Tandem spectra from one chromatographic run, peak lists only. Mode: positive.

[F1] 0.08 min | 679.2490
30-100%: 337.105 365.136
5-30%: 338.108 366.140
0-5%: 367.138

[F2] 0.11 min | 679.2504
30-100%: 337.104 365.136
5-30%: 338.110 366.141

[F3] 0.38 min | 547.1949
30-100%: 337.105
5-30%: 233.077 338.109

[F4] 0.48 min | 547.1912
30-100%: 337.106
5-30%: 233.078 338.107

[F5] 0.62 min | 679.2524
30-100%: 337.105 365.137
5-30%: 338.109 366.138
0-5%: 367.139

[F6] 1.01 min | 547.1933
30-100%: 337.104
5-30%: 233.079 338.108

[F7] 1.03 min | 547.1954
30-100%: 337.105
5-30%: 233.079 338.108

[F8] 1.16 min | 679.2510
30-100%: 337.105 365.136
5-30%: 338.107 366.139
0-5%: 367.141

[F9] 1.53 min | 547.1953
30-100%: 337.104
5-30%: 233.077 338.108

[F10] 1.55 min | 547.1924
30-100%: 337.105
5-30%: 233.079 338.109
0-5%: 149.059

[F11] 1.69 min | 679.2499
30-100%: 337.105 365.136
5-30%: 338.109 366.139

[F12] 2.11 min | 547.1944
30-100%: 337.104
5-30%: 233.082 338.110
0-5%: 337.051

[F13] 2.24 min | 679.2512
30-100%: 337.104 365.135
5-30%: 338.105 366.139
0-5%: 367.145

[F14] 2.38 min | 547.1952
30-100%: 337.105
5-30%: 233.077 338.107

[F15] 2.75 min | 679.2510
30-100%: 337.104 365.136
5-30%: 338.107 366.138

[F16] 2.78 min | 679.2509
30-100%: 337.105 365.135
5-30%: 338.110 366.141

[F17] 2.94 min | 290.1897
30-100%: 102.091 123.116 145.050 202.108
5-30%: 81.070 84.081 95.086 101.023 105.034 128.106 143.095 197.011 203.113 228.126

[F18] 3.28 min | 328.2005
30-100%: 145.050 149.059 202.107
5-30%: 105.034 123.118 143.094 159.065 216.124 228.128

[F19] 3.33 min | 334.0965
30-100%: 105.034 149.059
5-30%: 150.063 215.022
0-5%: 106.037

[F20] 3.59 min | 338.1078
30-100%: 105.032 338.108
5-30%: 149.064 179.001 215.023

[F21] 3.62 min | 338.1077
30-100%: 105.034 338.109
5-30%: 149.011 197.015 215.024

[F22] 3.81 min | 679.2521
30-100%: 337.104 365.137
5-30%: 338.106 366.139
0-5%: 339.111 367.144

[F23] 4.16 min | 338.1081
30-100%: 105.033 338.108
5-30%: 131.002 149.012 197.012 215.022

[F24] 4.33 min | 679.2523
30-100%: 337.105 365.135
5-30%: 338.109 366.138
0-5%: 367.140

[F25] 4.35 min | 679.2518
30-100%: 337.105 365.136
5-30%: 338.106 366.140
0-5%: 367.144

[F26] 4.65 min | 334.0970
30-100%: 105.034 149.060
5-30%: 150.064
0-5%: 197.013 215.022

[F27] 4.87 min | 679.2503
30-100%: 337.105 365.137
5-30%: 338.108 366.139
0-5%: 337.063

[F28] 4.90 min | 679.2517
30-100%: 337.105 365.136
5-30%: 338.107 366.140
0-5%: 367.144

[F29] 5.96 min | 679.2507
30-100%: 337.105 365.136
5-30%: 338.109 366.140 367.139

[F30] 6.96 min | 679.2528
30-100%: 337.104 365.136
5-30%: 338.105 366.139

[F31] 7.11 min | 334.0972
30-100%: 105.033 149.060
5-30%: 150.063 179.000 197.013 215.022
0-5%: 106.037 131.001

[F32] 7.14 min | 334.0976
30-100%: 105.033 149.059
5-30%: 106.036 150.065 215.022
0-5%: 285.065

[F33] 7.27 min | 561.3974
30-100%: 561.397
5-30%: 337.104 391.090 409.055
0-5%: 149.061 407.035

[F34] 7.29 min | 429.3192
30-100%: 429.318
5-30%: 105.033 149.060 179.001 197.012 215.022 285.064 407.055 427.102

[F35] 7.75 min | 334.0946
30-100%: 149.059
5-30%: 105.032 150.060 197.009 215.023 285.062

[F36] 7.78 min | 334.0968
30-100%: 105.034 149.060
5-30%: 150.062 197.014

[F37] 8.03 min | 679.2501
30-100%: 337.104 365.136
5-30%: 338.109 366.138
0-5%: 677.483

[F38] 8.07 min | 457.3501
30-100%: 457.350
5-30%: 149.061 215.022
0-5%: 105.035 197.008

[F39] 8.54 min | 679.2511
30-100%: 337.105 365.136
5-30%: 338.108 366.140

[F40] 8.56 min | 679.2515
30-100%: 337.105 365.136
5-30%: 338.108 366.138
0-5%: 367.143

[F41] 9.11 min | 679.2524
30-100%: 337.104 365.135
5-30%: 338.105 366.139
0-5%: 367.142

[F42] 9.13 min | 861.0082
30-100%: 204.086
5-30%: 126.055 138.055 144.066 168.066 186.076 205.091 282.279 337.104 366.139 664.631 665.626 682.635 683.642

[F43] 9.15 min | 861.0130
30-100%: 204.086
5-30%: 126.055 138.054 144.066 168.066 186.077 205.093 264.268 282.278 366.141 664.629 665.629 682.635 683.643

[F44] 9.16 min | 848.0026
30-100%: 204.086
5-30%: 126.054 138.055 144.066 168.063 184.074 186.078 205.091 264.270 282.275 337.107 366.137 638.608 656.618

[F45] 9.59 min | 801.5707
30-100%: 157.103 157.121 175.135 184.072 186.125 389.247 409.272 438.288 467.302 496.330 505.328 525.357 737.496 795.551

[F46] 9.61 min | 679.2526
30-100%: 337.104 365.135
5-30%: 138.055 264.269 338.108 366.140
0-5%: 367.143

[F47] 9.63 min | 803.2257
30-100%: 803.220
5-30%: 117.092 175.134 186.123 409.267 438.288 447.290 467.311 496.336 496.832 525.349 525.848 554.375 795.544

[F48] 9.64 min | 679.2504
30-100%: 337.103 365.136
5-30%: 138.056 338.107 366.139
0-5%: 264.268

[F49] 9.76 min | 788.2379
30-100%: 184.073
5-30%: 99.082 108.087 115.075 117.090 137.107 175.133 185.076 186.125 195.149 233.175 337.105 786.591
0-5%: 505.331

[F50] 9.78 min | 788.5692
30-100%: 184.073
5-30%: 87.045 108.086 115.075 117.090 137.106 157.123 175.131 185.076 233.175 337.099 563.376 786.603
0-5%: 447.295

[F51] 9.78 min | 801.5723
30-100%: 117.091 175.134 184.072 438.289 447.294 467.314 496.330 496.836 525.352 525.853 554.372 679.459 737.506 795.540

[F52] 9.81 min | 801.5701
30-100%: 99.079 117.091 175.132 233.173 380.246 389.248 409.267 438.289 447.287 467.311 467.812 496.331 525.352 737.501

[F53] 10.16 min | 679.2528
30-100%: 337.105 365.137
5-30%: 338.108 366.139
0-5%: 367.143

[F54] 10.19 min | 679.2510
30-100%: 337.105 365.136
5-30%: 338.108 366.139
0-5%: 367.142

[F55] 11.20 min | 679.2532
30-100%: 337.104 365.136
5-30%: 338.110 366.138

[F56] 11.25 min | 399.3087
30-100%: 399.309
5-30%: 115.965 133.972 397.381

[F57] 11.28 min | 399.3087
30-100%: 399.310
5-30%: 115.963 117.958

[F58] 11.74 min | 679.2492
30-100%: 337.105 365.136
5-30%: 264.267 338.107 366.141

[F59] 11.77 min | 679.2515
30-100%: 337.104 365.136
5-30%: 264.269 338.110 366.142
0-5%: 292.302

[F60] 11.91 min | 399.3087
30-100%: 399.309
5-30%: 115.965
0-5%: 117.961

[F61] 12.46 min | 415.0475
30-100%: 149.060
5-30%: 105.033 150.063 150.983 212.984 238.999 265.016 283.026
0-5%: 168.998 195.011 200.986 204.968 230.995 257.016

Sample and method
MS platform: maXis
This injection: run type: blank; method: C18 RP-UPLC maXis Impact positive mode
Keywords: SEED, untargeted metabolomics, skin, fecal, oral
MassIVE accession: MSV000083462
